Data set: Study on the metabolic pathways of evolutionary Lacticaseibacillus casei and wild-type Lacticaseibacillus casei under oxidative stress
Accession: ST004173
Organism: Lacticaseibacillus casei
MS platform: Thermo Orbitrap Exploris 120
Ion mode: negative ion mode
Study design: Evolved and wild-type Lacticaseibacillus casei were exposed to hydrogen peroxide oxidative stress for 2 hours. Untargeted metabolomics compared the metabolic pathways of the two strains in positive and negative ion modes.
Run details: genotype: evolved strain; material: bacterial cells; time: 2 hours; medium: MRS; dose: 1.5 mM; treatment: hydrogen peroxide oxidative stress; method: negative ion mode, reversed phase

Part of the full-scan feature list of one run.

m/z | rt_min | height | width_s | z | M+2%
112.999 | 3.67 | 5.8e5 | 92 | - | -
875.452 | 3.67 | 5.1e5 | 3 | 2 | -
313.078 | 3.67 | 4.8e5 | 2 | - | -
391.198 | 3.67 | 4.7e5 | 4 | - | -
900.449 | 3.68 | 2.5e6 | 2 | 1 | 15
718.369 | 3.68 | 5.2e5 | 3 | - | -
669.348 | 3.68 | 2.4e6 | 2 | 1 | 34
455.215 | 3.68 | 1.8e6 | 3 | 1 | -
530.240 | 3.68 | 1.7e6 | 2 | 1 | 38
497.335 | 3.68 | 1.2e6 | 2 | 1 | -
679.377 | 3.68 | 7.9e5 | 3 | - | -
699.322 | 3.68 | 5.1e5 | 2 | 1 | -
849.471 | 3.69 | 1.3e6 | 1 | 1 | -
85.066 | 3.69 | 9.8e5 | 2 | - | -
199.059 | 3.69 | 7.7e5 | 2 | - | -
222.077 | 3.69 | 7.7e5 | 2 | - | -
378.203 | 3.69 | 6.6e5 | 3 | - | -
287.125 | 3.69 | 5.8e5 | 6 | - | -
753.370 | 3.69 | 2.8e6 | 2 | 1 | 42
918.448 | 3.69 | 1.1e6 | 2 | 1 | 30
431.230 | 3.69 | 9.2e5 | 4 | 1 | -
266.115 | 3.69 | 8.7e5 | 2 | - | -
437.277 | 3.69 | 8.2e5 | 4 | 1 | -
535.279 | 3.69 | 4.9e5 | 2 | 1 | -
304.177 | 3.70 | 4.8e5 | 1 | - | -
130.087 | 3.70 | 1.5e6 | 2 | - | -
439.293 | 3.70 | 7.4e5 | 5 | - | -
713.374 | 3.71 | 3.6e6 | 2 | 1 | 22
374.209 | 3.71 | 2.5e6 | 4 | 1 | -
652.332 | 3.71 | 7.7e5 | 3 | 1 | -
524.274 | 3.71 | 4.6e5 | 4 | - | -
723.403 | 3.71 | 1.7e6 | 2 | 1 | 12
255.135 | 3.71 | 9.7e5 | 3 | - | -
397.210 | 3.71 | 9.7e5 | 5 | 1 | -
539.264 | 3.71 | 6.1e5 | 2 | - | -
490.277 | 3.71 | 5.2e5 | 2 | - | -
272.125 | 3.71 | 5.2e5 | 2 | - | -
927.503 | 3.71 | 4.8e5 | 3 | 1 | -
552.301 | 3.71 | 4.8e5 | 3 | - | -
496.314 | 3.71 | 4.5e5 | 6 | - | -
